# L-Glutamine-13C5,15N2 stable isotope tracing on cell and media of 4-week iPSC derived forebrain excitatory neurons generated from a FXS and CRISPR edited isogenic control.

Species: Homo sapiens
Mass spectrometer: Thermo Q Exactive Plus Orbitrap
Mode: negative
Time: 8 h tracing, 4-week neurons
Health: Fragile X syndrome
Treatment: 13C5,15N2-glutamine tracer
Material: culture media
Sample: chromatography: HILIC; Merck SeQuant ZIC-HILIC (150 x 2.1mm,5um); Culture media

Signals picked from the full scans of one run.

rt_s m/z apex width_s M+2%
128 225.113 1.6e5 24 -
128 599.321 1.5e5 10 -
128 254.249 1.3e5 11 -
129 528.310 1.3e5 10 -
130 199.133 6.0e5 20 -
130 219.102 4.7e5 11 -
130 225.149 4.1e5 14 -
130 223.134 3.7e5 16 -
130 763.563 3.3e5 23 -
130 108.019 2.1e5 9 -
130 181.053 2.1e5 10 -
130 74.005 2.1e5 7 -
130 154.063 2.0e5 11 -
130 778.578 1.8e5 34 -
130 97.065 1.7e5 30 -
130 419.205 1.7e5 9 -
130 744.555 1.4e5 41 -
130 299.187 1.2e5 9 -
130 237.113 7.3e5 10 -
130 235.134 5.4e5 16 -
130 273.135 2.6e5 19 -
130 500.279 2.4e5 11 -
130 329.190 2.0e5 7 -
130 257.140 1.9e5 26 -
130 478.295 1.3e5 10 -
131 213.149 4.8e5 14 -
131 229.144 2.6e5 14 -
131 791.594 1.5e5 39 -
131 287.223 1.4e5 10 -
131 726.546 1.3e5 31 -
131 431.185 1.2e5 7 -
131 179.107 1.2e5 11 -
132 221.082 8.2e5 8 -
133 155.107 8.3e5 11 -
133 227.092 4.4e5 17 -
133 74.006 4.1e5 7 -
133 117.033 3.8e5 10 -
133 113.060 2.9e5 29 -
133 99.044 2.9e5 29 -
133 171.059 2.1e5 9 -
133 191.107 1.9e5 11 -
133 209.082 1.8e5 19 -
133 195.102 1.7e5 19 -
133 114.037 1.7e5 7 -
133 193.048 1.7e5 9 -
133 190.087 1.6e5 14 -
133 158.060 1.5e5 9 -
133 480.311 1.3e5 11 -
133 133.065 1.3e5 52 -
133 238.117 1.2e5 9 -
133 167.107 1.2e5 20 -
133 667.192 2.1e5 7 -
134 582.343 2.0e5 10 -
134 584.359 1.8e5 11 -
136 193.086 5.9e5 19 -
136 556.327 5.8e5 10 -
136 241.108 2.8e5 17 -
136 215.048 2.3e5 14 -
136 409.237 2.3e5 9 -
136 271.119 1.3e5 19 -
136 243.160 1.2e5 26 -
136 227.129 2.6e5 22 -
136 323.151 1.6e5 10 -
137 155.071 5.7e5 20 -
137 177.055 3.5e5 17 -
137 165.091 2.4e5 21 -
137 215.165 1.5e5 21 -
137 197.118 1.4e5 21 -
137 211.097 1.3e5 30 -
137 227.108 1.3e5 24 -
138 147.084 4.6e5 14 -
138 223.097 1.5e5 23 -
138 226.181 1.2e5 9 -
140 200.115 1.6e5 11 -
140 259.155 1.4e5 13 -
140 243.124 2.1e5 13 -
141 141.091 1.9e5 23 -
141 174.067 1.2e5 6 -
142 415.141 4.1e5 7 -
142 267.124 2.7e5 21 -
142 391.286 1.3e5 7 -
143 159.084 4.9e5 11 -
143 201.113 4.2e5 13 -
143 185.118 3.1e5 14 -
143 179.071 1.7e5 19 -
143 139.075 1.5e5 26 -
143 229.108 2.5e5 8 -
144 301.122 9.5e5 8 -
144 447.131 2.7e5 6 -
144 195.066 2.5e5 10 -
144 173.118 2.4e5 17 -
144 259.119 2.2e5 13 -
144 228.160 2.1e5 5 -
144 183.102 1.8e5 16 -
144 153.091 1.6e5 27 -
144 213.113 1.4e5 13 -
144 285.127 5.2e5 5 -
144 245.140 1.6e5 13 -
144 559.243 1.4e5 6 -
144 255.114 1.3e5 6 -
144 257.103 1.2e5 9 -
146 524.208 9.4e5 5 8
146 171.102 9.2e5 9 -
146 187.097 4.9e5 10 -
146 215.092 4.6e5 9 -
146 127.075 4.5e5 10 -
146 157.086 3.7e5 22 -
146 917.482 3.2e5 6 -
146 554.219 3.2e5 5 -
146 185.027 2.8e5 10 -
146 199.097 2.7e5 9 -
146 561.252 2.4e5 6 14
146 145.086 2.3e5 13 -
146 207.012 2.3e5 13 -
146 181.086 2.2e5 27 -
146 169.086 1.8e5 29 -
146 182.046 1.8e5 13 -
146 123.044 1.7e5 35 -
146 522.193 1.7e5 6 -
146 197.082 1.7e5 19 -
146 277.614 1.5e5 4 -
146 175.097 1.4e5 10 -
146 217.042 1.3e5 6 -
146 277.130 1.3e5 7 -
146 153.055 1.3e5 20 -
146 175.133 1.2e5 9 -
146 281.103 1.2e5 6 -
146 187.133 1.2e5 24 -
146 542.219 4.7e5 6 13
146 526.166 4.6e5 5 -
146 586.245 2.0e5 5 -
146 529.225 1.7e5 6 -
147 120.900 5.8e5 17 -
147 160.896 5.7e5 19 -
147 163.039 5.5e5 19 -
147 162.893 5.3e5 17 -
147 164.890 2.2e5 19 -
147 196.010 1.6e5 17 -
147 111.044 1.5e5 36 -
147 261.135 1.3e5 7 -
147 197.049 1.3e5 13 -
147 357.062 1.2e5 6 -
147 319.096 1.2e5 11 -
148 151.076 4.7e5 14 -
148 151.039 1.9e5 37 -
148 143.035 1.2e5 13 -
150 299.114 4.9e5 17 -
150 146.024 3.6e5 17 -
150 591.227 1.3e5 10 -
151 192.066 5.0e5 29 -
151 135.040 1.7e5 12 -
153 134.006 5.9e5 22 -
153 97.028 1.7e5 23 -
156 169.098 3.4e5 45 -
159 171.011 8.8e5 23 -
159 76.003 2.2e5 12 -
159 117.020 2.1e5 6 -
159 107.049 1.7e5 56 -
159 107.037 1.7e5 17 -
160 180.033 4.5e5 23 -
160 131.070 1.8e5 50 -
161 149.000 1.9e5 17 -
166 104.024 1.5e5 22 -
166 454.318 1.6e5 23 -
167 190.054 5.0e5 42 -
169 91.021 7.5e5 29 -
170 134.046 2.2e5 105 -
172 117.019 2.2e5 7 -
173 143.035 1.3e5 16 -
176 100.945 3.7e5 10 -
180 143.035 1.5e5 6 -
180 149.082 1.3e5 17 -
182 134.046 2.6e5 35 -
183 117.019 2.0e5 4 -
186 166.054 9.4e5 80 -
186 176.020 1.2e5 16 -
186 158.081 1.2e5 74 -
187 143.070 2.6e5 88 -
187 97.065 2.0e5 38 -
190 117.020 4.1e5 4 -
190 119.035 1.6e5 35 -
190 227.105 1.5e5 7 -
190 146.046 1.4e5 7 -
190 139.062 1.3e5 6 -
190 137.054 1.2e5 27 -
192 128.932 9.5e5 17 -
192 130.929 1.3e5 19 -
193 82.945 2.8e5 17 -
195 84.942 1.9e5 20 -
195 215.010 1.2e5 140 -
200 99.008 2.6e5 32 -
200 176.038 2.3e5 27 -
202 130.058 1.2e5 30 -
203 139.075 2.3e5 19 -
205 228.932 1.2e5 44 -
208 117.020 3.8e5 10 -
209 241.084 2.5e5 35 -
209 162.959 1.8e5 59 -
209 240.089 1.8e5 8 -
209 195.067 1.3e5 14 -
